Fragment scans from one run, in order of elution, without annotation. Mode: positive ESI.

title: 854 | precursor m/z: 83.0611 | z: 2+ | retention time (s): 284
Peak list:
50.8364   3, 52.9861   3, 55.0553   3, 56.2482   3, 58.9327   3, 75.1830   3, 75.2105   5, 77.8244   4, 78.2629   4, 78.2895   4,
78.3963   3, 78.4180   4, 78.4678   4, 78.4920   3, 78.5163   4, 78.5218   3, 83.0611   100, 85.6114   5, 86.3580   4, 94.1294   4,
94.1685   3, 96.2215   4
//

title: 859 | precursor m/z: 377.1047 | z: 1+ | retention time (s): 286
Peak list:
79.0350   1, 79.0583   1, 243.0474   2, 303.0694   4, 377.1054   100
//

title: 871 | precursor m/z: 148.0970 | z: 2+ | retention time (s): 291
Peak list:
57.0345   13, 74.0607   45, 75.0010   8, 75.0237   7, 77.9428   12, 78.2975   8, 78.3214   8, 78.3263   10, 78.3312   9, 81.7819   9,
81.8578   9, 81.8782   9, 85.5413   8, 85.6050   8, 85.6162   8, 85.6222   7, 85.6446   7, 92.0712   100, 93.9081   7, 121.7864   7,
130.0866   82, 148.0979   25
//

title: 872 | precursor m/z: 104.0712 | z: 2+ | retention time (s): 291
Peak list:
58.0661   16, 62.0611   100, 72.1455   20, 75.2477   26, 75.3023   19, 78.4840   19, 78.5545   29, 78.5605   20, 78.5793   23, 78.5848   18,
82.0843   18, 82.0898   16, 85.8573   19, 85.8636   16, 86.0605   88, 89.8970   17, 94.2284   18, 98.8887   19, 104.0708   51, 107.8818   17,
121.4140   16, 121.7882   22
//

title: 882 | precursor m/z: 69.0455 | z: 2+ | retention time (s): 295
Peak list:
69.0456   100
//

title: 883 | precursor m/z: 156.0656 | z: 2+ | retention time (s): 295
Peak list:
58.0660   6, 64.4140   4, 66.5290   4, 68.0503   70, 75.2963   4, 78.6052   5, 78.6255   5, 81.9779   4, 82.0656   39, 85.8727   4,
85.9177   4, 85.9233   4, 94.2873   4, 95.0610   12, 96.0640   4, 97.0675   8, 110.0605   79, 111.0437   5, 128.0707   54, 150.0225   4,
153.4841   5, 156.0652   100
//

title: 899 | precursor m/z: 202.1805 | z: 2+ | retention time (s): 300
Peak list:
54.1237   1, 58.0660   2, 58.9335   1, 62.0608   7, 75.2918   1, 75.4304   1, 78.5172   1, 78.6350   1, 78.6807   1, 84.0816   5,
85.0656   2, 86.0971   5, 86.3594   2, 102.0919   20, 103.9405   1, 120.2900   1, 131.5855   1, 144.1025   2, 153.4923   1, 156.1013   1,
202.1803   100, 214.2595   1
//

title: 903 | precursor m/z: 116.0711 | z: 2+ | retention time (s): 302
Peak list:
55.0188   11, 55.0553   4, 57.0345   5, 70.0659   54, 71.0500   91, 72.3179   3, 72.3250   4, 72.3295   3, 75.4055   3, 75.4099   3,
75.4362   3, 78.7438   4, 78.7525   5, 78.7577   3, 82.2980   4, 82.3034   5, 86.0887   5, 88.0763   3, 94.4540   3, 98.0608   24,
99.0446   59, 116.0711   100
//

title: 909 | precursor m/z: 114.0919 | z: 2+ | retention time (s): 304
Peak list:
55.0551   1, 69.0669   1, 69.0709   4, 77.7707   1, 78.3352   1, 78.3750   1, 79.0550   7, 81.8274   1, 81.8839   1, 81.9451   1,
85.6396   1, 85.7656   1, 85.7962   1, 86.0607   4, 86.3596   1, 89.6969   1, 96.0814   4, 96.2205   1, 97.0652   2, 97.3843   1,
103.6765   1, 114.0918   100
//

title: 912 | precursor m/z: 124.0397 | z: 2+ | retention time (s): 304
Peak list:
53.0394   1, 78.0346   3, 80.0502   14, 96.0450   9, 124.0396   100
//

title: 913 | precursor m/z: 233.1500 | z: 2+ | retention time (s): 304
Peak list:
56.0505   5, 69.0706   6, 74.0608   25, 78.4707   2, 81.9888   2, 81.9949   2, 85.7623   2, 85.7680   2, 86.0971   100, 89.8015   2,
120.0656   3, 121.7836   2, 132.1021   7, 152.6577   2, 187.1444   7, 215.1390   7, 233.1506   16
//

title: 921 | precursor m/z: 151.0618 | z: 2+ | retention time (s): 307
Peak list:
54.1283   1, 55.0300   2, 57.0344   1, 63.3987   1, 77.7916   1, 77.8733   1, 77.9455   1, 78.0058   1, 82.0409   4, 85.1785   1,
86.3661   1, 89.0601   1, 93.6485   1, 94.0405   6, 96.2272   1, 98.2160   1, 110.0354   15, 131.8133   1, 151.0616   100, 153.4212   1
//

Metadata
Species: Homo sapiens
Acquired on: Thermo Q Exactive HF hybrid Orbitrap
Preparation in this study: Stool polar metabolite extraction at 10 mg/mL; HILIC (SeQuant ZIC-pHILIC) LC-MS/MS on Thermo Q Exactive HF with data-dependent acquisition.
Clinical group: not peanut allergic (tolerant)
Time: infancy
Material: feces
This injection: chromatography: HILIC; SeQuant ZIC-pHILIC (150 x 2.1 mm,5um); allergic infant: Tolerant infant
Project: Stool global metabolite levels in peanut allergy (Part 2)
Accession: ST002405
